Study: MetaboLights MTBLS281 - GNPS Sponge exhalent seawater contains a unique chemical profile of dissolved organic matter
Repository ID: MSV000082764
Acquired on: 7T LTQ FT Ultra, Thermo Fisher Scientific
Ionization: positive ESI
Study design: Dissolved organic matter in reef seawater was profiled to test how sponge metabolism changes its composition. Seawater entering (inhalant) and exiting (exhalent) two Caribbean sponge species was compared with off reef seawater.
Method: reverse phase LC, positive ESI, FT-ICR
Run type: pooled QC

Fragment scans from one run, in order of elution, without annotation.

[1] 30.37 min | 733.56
strong (>30%): 247.1095 402.8263 442.2011 674.2545 715.3818 716.3406
medium (5-30%): 205.2463 233.2700 339.2393 366.0854 436.0982 439.3404 447.3660 507.4102 534.0466 582.3977 587.2938 594.1649 605.1133 607.7501 619.2446 620.4876 623.1742 643.6412 657.4619 670.9356 687.6671 714.2949

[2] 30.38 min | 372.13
strong (>30%): 226.0202 327.1731 328.1087 353.1805 354.1201 355.1321
medium (5-30%): 174.0616 216.2115 270.1844 284.2596 285.1745 286.1643 288.2440 298.2059 311.1491 312.2375 313.0081 318.3303 325.2511 326.2639 329.2105 331.1266 337.1242 340.1034 341.0850 343.1476 344.1701 345.0303

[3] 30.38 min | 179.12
strong (>30%): 137.0677 138.0718 151.0756 161.1748 162.0418
medium (5-30%): 96.9844 108.9325 120.0953 123.1193 123.9976 126.1196 134.0882 135.0167 149.9268 164.0803
weak (<5%): 87.9621 99.0406 105.0472 155.9162 176.0360

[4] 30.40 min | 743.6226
strong (>30%): 615.1857 699.3649 725.3378
medium (5-30%): 226.1145 285.2917 338.9819 392.9233 395.2708 400.0581 403.1264 405.3353 416.9377 437.0908 479.2803 489.4543 491.8620 544.3870 558.1172 560.3021 597.3563 659.1799 672.3715 678.1352 683.3739 684.2702 685.3528 693.6643 710.0008

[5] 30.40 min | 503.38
strong (>30%): 485.3097 486.2152 487.1862
medium (5-30%): 206.9067 248.9885 311.1830 334.3940 357.1294 362.1067 367.3820 374.8506 378.1821 406.0243 423.4427 435.2466 441.2992 442.2198 443.3123 444.3036 445.2437 457.2708 458.4240 459.1493 460.2106 461.3518 471.2101 473.1931 476.1085

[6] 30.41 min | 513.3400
strong (>30%): 441.1454 467.0362 469.2508 470.1716 495.2158 496.2755
medium (5-30%): 295.2112 318.1631 337.3339 340.2828 351.3042 363.0379 375.2241 401.1729 416.2753 437.4458 449.1204 450.1677 451.4453 452.0792 453.1844 454.3029 455.2410 468.2444 478.3048 481.0621 485.3145 486.0774

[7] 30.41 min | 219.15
strong (>30%): 203.0659
medium (5-30%): 160.0924 160.9844 162.0746 174.0134 176.9717 177.9350 189.0146 191.0661 200.9865 202.0397 204.1341
weak (<5%): 134.1534 135.9686 137.0796 147.9162 149.0306 162.8787 163.8305 173.1671 175.0361 176.0183 183.8320 189.9785 192.1118 199.0816 200.0996 209.9742

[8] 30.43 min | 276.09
strong (>30%): 230.1425 232.0436 258.1198
medium (5-30%): 176.1840 180.0615 188.1069 189.9954 190.9404 202.0327 203.2046 204.2105 206.2186 215.0767 216.0833 216.9924 218.2380 219.1271 231.0639 233.1821 234.0977 244.1985 245.1926 246.1462 247.1977 248.2051 257.1501 259.1847 261.1479

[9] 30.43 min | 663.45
strong (>30%): 551.3997 607.1852
medium (5-30%): 495.1847 595.2259 607.7978 619.2921 645.0192 646.2225
weak (<5%): 235.2338 298.9016 307.9948 323.3317 339.2010 354.1111 380.8709 397.0939 405.2861 455.2286 489.0816 514.5243 532.3198 543.6726 576.2797 586.3593 601.3279 603.4966 616.9868 619.9711

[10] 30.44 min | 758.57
strong (>30%): 382.1484 401.2817 428.1689 459.9230 516.0505 544.3787 555.3511 586.2280 612.5615 613.2526 705.4790 712.1382 730.3952 740.1999
medium (5-30%): 420.3623 490.4923 512.4044 607.0139 614.3218 632.8699 639.0748 644.7772 661.3348 663.4772 684.1652 686.4695 713.0792 722.7682

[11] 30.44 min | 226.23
strong (>30%): 166.0114 183.9885 208.1214 209.1026
medium (5-30%): 85.9673 90.9526 108.0401 114.0384 124.0188 140.1035 141.0104 151.1083 153.1675 158.8204 163.1826 167.0731 168.0353 170.1281 182.1104 194.1423 197.0614 198.2549 199.1380 211.0840
weak (<5%): 80.9637 144.1449 161.9892 185.1580

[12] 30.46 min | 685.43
strong (>30%): 525.4479 639.3389 640.3638 641.4343 667.5736
medium (5-30%): 325.3625 337.3041 355.2079 368.2326 371.1422 391.9684 412.1975 413.1253 429.0395 453.3210 527.3234 528.4003 549.3234 552.7115 565.5097 577.6300 596.8403 612.5242 621.4579 649.2192 666.8461 668.4406 676.9736

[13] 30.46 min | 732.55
strong (>30%): 405.1687 704.5084 714.4102
medium (5-30%): 256.0715 260.2065 287.3322 312.1505 357.3163 381.1452 384.1656 408.8817 433.1718 474.0768 474.9870 476.4755 482.4041 530.7272 535.5673 600.3958 608.6887 614.1417 615.0346 625.4086 672.2377 676.5219 687.2363 688.4023 713.1430

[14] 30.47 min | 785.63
strong (>30%): 683.1192 743.4615 767.3714 768.2809
medium (5-30%): 337.0845 371.2463 415.3146 444.3734 451.2516 458.2821 485.3097 489.3883 508.1309 511.1997 535.0151 611.2780 616.6441 621.3872 626.4045 628.9720 657.4163 659.3207 681.1412 698.4059 727.5052 739.3254 741.4030 748.9480

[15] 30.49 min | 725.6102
strong (>30%): 431.0242
medium (5-30%): 322.1121 394.9276 445.1999 448.9572 461.2822 473.0778 535.1929 536.8969 655.8477 656.9963 667.3939 681.3246 682.2614 683.2858 692.9629 707.2267 708.1603
weak (<5%): 312.1776 321.1468 401.2014 441.0251 474.3188 534.1781 553.2211 625.4028 649.3152 666.3147

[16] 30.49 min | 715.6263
strong (>30%): 330.1219 372.2839 378.3102 595.4751 609.4000 613.6442 655.6001 657.4866 671.3856 696.8209 697.3420 698.1642
medium (5-30%): 336.2162 354.9448 399.2270 444.2482 447.1368 496.0668 497.3242 525.2206 647.4838 669.7360 674.4694 678.9182 681.2201 684.2465 699.5544 713.4043

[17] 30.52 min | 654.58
strong (>30%): 337.0722 459.3337 481.2371 494.3204 497.5345 522.1475 543.1282 551.2227 573.4139 582.9525 601.2775 610.1617 610.9447 612.5676 626.2978 636.0225 636.6580 637.2784
medium (5-30%): 351.2805 382.7955 407.2477 439.0486 486.3088 502.8628 585.9735 595.3920 621.0114 625.0862

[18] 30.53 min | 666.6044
strong (>30%): 334.1996 487.2615 546.2961 581.2078 598.2473 602.4841 606.3132 622.0654 623.3253 648.3899 649.3039
medium (5-30%): 253.9964 318.1435 348.8629 384.4715 391.0345 409.3992 419.2264 437.1938 456.0757 490.2335 533.8345 541.7851 604.2256 605.4054 607.3100 630.4342 635.5279

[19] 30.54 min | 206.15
strong (>30%): 164.0710 165.0845 178.0416 188.1613 189.1332
medium (5-30%): 121.9157 123.1097 124.0509 125.1001 126.0471 136.0316 138.0852 145.9097 147.0862 148.0548 150.1303 160.1578 163.0551 176.2246 177.1851 191.2241
weak (<5%): 94.8962 107.0479 121.1644 134.0380 135.0075 173.2243 175.0198

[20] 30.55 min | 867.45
strong (>30%): 395.0200 404.2212 445.0178 498.2375 514.0911 521.0107 533.1968 547.9742 575.2829 724.0677 757.7350 783.7595 797.5613 848.6391 849.2297
medium (5-30%): 375.1149 450.5288 508.0387 519.3731 565.0341 730.6972 781.5635 821.3151 824.0270 830.5032 839.9055 849.7761 857.5328

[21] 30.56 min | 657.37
strong (>30%): 639.4246
medium (5-30%): 315.0557 316.3607 325.2863 430.2445 440.2805 443.2238 456.3613 490.4146 509.4927 529.0634 539.3245 543.1320 573.3010 584.2844 589.3909 596.3369 597.2033 598.1584 599.3036 610.7266 612.0688 613.2579 615.4608 621.4342 622.1237 640.4085 641.1490

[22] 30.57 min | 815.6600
strong (>30%): 757.4229
medium (5-30%): 388.9954 395.1157 398.0715 422.1249 427.2110 433.4696 436.3340 451.2583 463.3142 509.3273 517.0919 552.9784 679.2275 683.3275 684.1099 725.1309 725.7469 727.6635 743.3171 755.3620 756.7896 770.1447 773.5736 775.1105 779.6403 796.9013 797.7457

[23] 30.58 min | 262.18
strong (>30%): 244.1501
medium (5-30%): 190.1438 192.0300 202.1610 203.1690 204.1074 206.1000 216.0512 218.0493 219.1752 220.2765 232.1383 233.1413 245.1938 247.9859
weak (<5%): 164.1201 166.0616 174.1922 175.1522 176.0272 177.0769 188.9728 191.0872 207.2121 217.1435 226.0331 243.1509 247.0950

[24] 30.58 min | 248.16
strong (>30%): 204.1909 230.1804 231.1617
medium (5-30%): 135.0809 146.1370 148.1024 149.9314 160.0896 163.2019 174.0372 175.1464 176.0199 177.9948 188.0798 189.0486 190.0904 191.2029 192.0619 202.1312 203.1314 205.0511 206.0902 207.1196 216.1835 219.1497 220.0028 233.1382 239.2838

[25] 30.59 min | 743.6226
strong (>30%): 329.1514 362.1393 366.3082 370.3629 605.0952 626.4489 648.0975 649.6827 676.2540 687.1336 698.4993 699.5576 726.2335 728.5383
medium (5-30%): 243.2599 257.1681 339.1826 353.3164 399.1389 414.3709 464.4804 466.3659 597.4620 616.6682 641.4296 682.5707 713.2491 717.3915

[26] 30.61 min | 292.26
strong (>30%): 219.1818 274.0554
medium (5-30%): 222.1237 232.1732 233.1858 246.2525 247.1106 248.1715 249.1039 262.2962 263.9849 265.1249 275.1666
weak (<5%): 136.0847 164.1329 176.1262 178.1548 191.0000 192.0535 208.2441 210.1543 218.0155 220.1948 235.1384 236.2134 250.0120 251.1100 276.9938

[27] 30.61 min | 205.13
strong (>30%): 163.0989 163.9773 177.0921 187.1826 188.0595
medium (5-30%): 108.8753 121.8953 127.1199 133.8265 137.0281 144.9075 146.1477 147.1635 159.0843 160.0770 160.9779 162.1261 174.9896 176.1327 189.9964 195.8896
weak (<5%): 119.0319

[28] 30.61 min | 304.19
strong (>30%): 286.1428 287.2657
medium (5-30%): 189.0743 204.1464 210.1952 218.1053 224.2444 230.1874 231.2638 232.1634 232.9927 236.0862 242.9500 244.1130 245.1832 246.1649 258.2241 259.1633 260.1478 261.2310 262.0905 263.1602 268.0658 274.1490 276.1635 277.0753 285.1560 288.0877

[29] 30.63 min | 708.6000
strong (>30%): 663.3276 690.5540
medium (5-30%): 334.1515 366.2702 391.0755 429.9774 454.0407 465.3791 501.2609 513.2999 534.7513 556.3456 563.2092 579.1348 588.3090 598.5894 604.4075 620.6821 626.1164 630.0558 646.7215 649.9193 652.5419 654.0700 662.2046 664.4575 665.2147 671.7317

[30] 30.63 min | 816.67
strong (>30%): 758.2728 774.3420 798.4344
medium (5-30%): 312.2781 334.1279 395.2684 399.2672 423.1078 424.0659 432.3252 465.2125 519.2485 520.3360 521.4219 565.4240 568.4250 687.3090 700.5254 714.0638 757.3643 758.8683 772.3553 776.1552 778.4467 780.9995 788.4775 797.9142 800.3110

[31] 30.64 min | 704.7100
strong (>30%): 303.0992 332.1244 514.1818 520.0414 521.0161 529.0310 550.3308 565.3192 619.6363 645.1249 648.7700 654.8895 659.0870 661.3528 686.4004 687.4905
medium (5-30%): 313.3029 327.8117 344.1364 374.3364 381.4535 411.1418 501.1656 576.5588 583.2986 601.3948 658.1447 676.8351

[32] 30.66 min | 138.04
strong (>30%): 95.9789 96.9258 109.9166
medium (5-30%): 81.9229 83.8998 94.9201 107.9579 110.9491 120.9851 124.0665 129.1033
weak (<5%): 58.0370 71.9561 80.9656

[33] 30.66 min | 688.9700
strong (>30%): 206.0785 323.9845 471.2701 499.3297 503.4864 532.8768 604.0139 609.3892 643.3270 652.7474 670.3970 671.1749
medium (5-30%): 311.2796 348.0272 359.1247 415.0312 441.3058 446.6784 538.2229 552.4677 572.5301 620.0554 625.2298 630.3071 644.3774 646.4935 661.2401 679.1832

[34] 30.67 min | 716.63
strong (>30%): 300.6758 360.3110 369.8270 387.0899 398.4109 412.2633 418.2820 474.4005 485.2579 534.1112 633.6422 648.5872 657.2467 658.0649 670.6140 672.3777 673.0607 675.2994 688.2764 698.7449
medium (5-30%): 303.1839 306.1762 331.9850 390.3396 444.2162 565.2300 574.3527 686.6621

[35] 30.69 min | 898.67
strong (>30%): 402.8758 448.1490 450.1679 467.3713 469.2522 472.1597 480.1226 490.4884 619.1795 641.5132 716.3997 723.6603 738.0832 777.2194 794.2867 808.2256 852.2505 881.1646
medium (5-30%): 417.0278 445.2907 557.0295 600.1348 618.4078 640.4565 773.3779 792.2827 839.9464 870.0492

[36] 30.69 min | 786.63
strong (>30%): 663.2676 768.4567
medium (5-30%): 293.9828 312.1323 346.9841 373.0882 390.4120 396.1498 398.1569 415.1959 419.3965 423.2755 479.1457 489.3556 539.3111 565.0908 578.8140 584.3826 635.1479 649.4641 650.0497 679.2640 740.9463 741.8306 743.3171 744.3682 750.1099 758.5196

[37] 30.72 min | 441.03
strong (>30%): 422.2191 423.2498
medium (5-30%): 280.0684 286.2417 295.1433 300.1523 302.2652 305.7987 326.2287 345.0232 369.2339 373.1781 379.1709 380.3386 381.1250 382.2981 395.1277 396.1416 397.2817 398.2071 399.3901 404.1533 408.3294 410.3470 411.1826 412.2421 413.3055 424.1311

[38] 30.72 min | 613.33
strong (>30%): 594.4314 595.2040 596.2213
medium (5-30%): 189.9472 236.1468 346.2375 379.1817 408.4857 426.0978 427.3829 431.2503 444.9187 446.3296 454.0730 467.3747 481.4342 487.1318 490.4287 504.4090 513.3807 514.9135 531.7115 553.2194 567.0370 569.0792 570.3107 571.5042 584.9194

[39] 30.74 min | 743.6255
strong (>30%): 658.4040 683.3866 685.7158 707.4619 725.2895 726.5452 727.6478
medium (5-30%): 282.9799 291.9348 355.3859 377.3944 390.2845 419.3223 438.9025 519.5014 547.6677 569.2360 570.4041 571.4301 572.4444 583.3964 624.6449 629.4320 633.6287 697.6422 699.2459 711.6513 713.6945

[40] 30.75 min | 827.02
strong (>30%): 340.9007 354.2379 399.2452 400.9972 448.6999 456.3466 457.3891 497.2284 507.1339 534.0845 545.0850 554.5803 560.2979 568.9865 585.3324 620.0642 623.0734 658.2374 694.2189 747.1087 753.2699 759.2869 765.8044 783.7552 790.4229 791.0247 808.4272 809.5076

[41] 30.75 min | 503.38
strong (>30%): 444.9636 459.2411 485.1749 486.0936 487.1126
medium (5-30%): 193.0794 207.0628 341.1290 345.1997 358.1579 372.0035 380.1288 400.2154 415.0146 417.4291 431.2419 435.2622 441.4755 442.4310 443.1431 447.1283 457.0029 460.2087 461.2704 467.4458 468.4533 475.2491 476.3454

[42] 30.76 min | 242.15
strong (>30%): 200.1141 214.0167 224.1715
medium (5-30%): 102.1105 140.0298 142.1400 154.1015 160.1029 162.0095 172.1561 181.9810 184.0337 184.9760 185.9207 196.2081 197.2119 200.9242 202.0976 206.1081 210.0879 213.1951 215.2540 225.2024 227.1391
weak (<5%): 109.1143 134.0740 164.0899 168.0787

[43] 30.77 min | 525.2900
strong (>30%): 507.2156
medium (5-30%): 297.1999 307.1494 335.0265 353.2106 358.0787 365.0761 375.4235 398.1264 399.1148 412.3393 424.2734 438.1034 443.2868 453.2515 463.2758 464.3071 465.0279 466.3374 467.2704 479.2568 481.3218 482.0878 483.2963 493.2414 497.1345 506.3289 508.2484

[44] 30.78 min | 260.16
strong (>30%): 242.1383 243.1131
medium (5-30%): 136.0167 161.9243 172.1116 174.0725 176.0454 186.0660 187.9493 190.1261 200.0191 201.1089 202.1877 204.1351 213.1850 214.0680 215.1899 216.1154 217.1235 218.1982 227.0590 229.0781 230.2712 231.1202 232.2821 241.1769 244.1709 245.2745

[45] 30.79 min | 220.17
strong (>30%): 178.0146 202.0817 203.0452 204.0265
medium (5-30%): 133.9901 135.9761 147.0843 148.0438 149.9258 160.1206 161.1482 162.0612 163.0108 164.1239 174.1645 175.1442 176.1292 177.0170 179.1486 189.0353 190.0524 190.9888 192.1474 205.1106 205.9612
weak (<5%): 110.0348 146.0073 152.1735

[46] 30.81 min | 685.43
strong (>30%): 481.3225 498.2916 523.2901 639.4474 641.2324 667.2338 668.4373 685.4236
medium (5-30%): 287.1357 332.1667 348.9949 380.2694 388.2728 434.3473 468.2808 477.3175 480.4923 509.1339 525.3175 539.6270 555.6155 565.3638 582.6151 599.6520 608.1702 614.1114 638.6606 642.5510

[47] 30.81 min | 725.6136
strong (>30%): 430.7990 432.2797 654.4244 684.2817 708.2456
medium (5-30%): 312.1813 390.2425 402.1732 417.8473 431.3481 445.2257 449.0537 488.3492 537.1575 553.2406 610.3165 624.1397 627.5527 639.1605 646.3980 652.5222 658.8389 679.2629 682.6426 684.8978 690.3622 696.3597 709.3052

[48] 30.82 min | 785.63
strong (>30%): 529.7797 605.2443 683.1956 725.6584 739.2932 743.4579 767.5129
medium (5-30%): 346.9179 353.0522 370.1394 388.2260 396.6594 408.4158 430.0578 437.2731 453.0875 454.7585 481.2488 491.3357 493.0164 525.3397 543.2827 546.3391 638.5110 647.3229 671.4617 727.7916 741.2855

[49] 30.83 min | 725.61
strong (>30%): 431.1248
medium (5-30%): 247.0699 257.3245 350.0732 364.2635 366.9021 384.2559 412.4473 445.4704 446.9108 453.3409 465.4005 471.9356 473.0581 520.1498 534.6829 590.3003 593.3560 625.3866 627.3195 657.3732 663.4265 665.6495 679.1758 681.3158 682.9426 707.1973 708.6080

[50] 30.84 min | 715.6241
strong (>30%): 277.0305 569.4694 570.2329 596.4485 657.2709 667.0154 668.9475 670.3641 682.7760 687.4487 697.4991 698.3324 700.2875
medium (5-30%): 352.8190 360.2226 393.2125 467.1391 525.3185 537.3073 572.5579 579.0527 587.4172 621.1793 647.0524 653.3253 654.3591 659.2427 688.3226

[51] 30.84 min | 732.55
strong (>30%): 714.3757 714.9811
medium (5-30%): 291.9918 322.8957 374.0269 440.2145 513.2381 516.5590 525.1305 527.3503 538.8853 546.2346 574.3611 575.3232 585.5059 598.1446 602.2127 623.3367 639.3950 643.1563 646.6575 651.2339 671.8103 686.6609 688.2242 689.2503 691.4091 704.4218
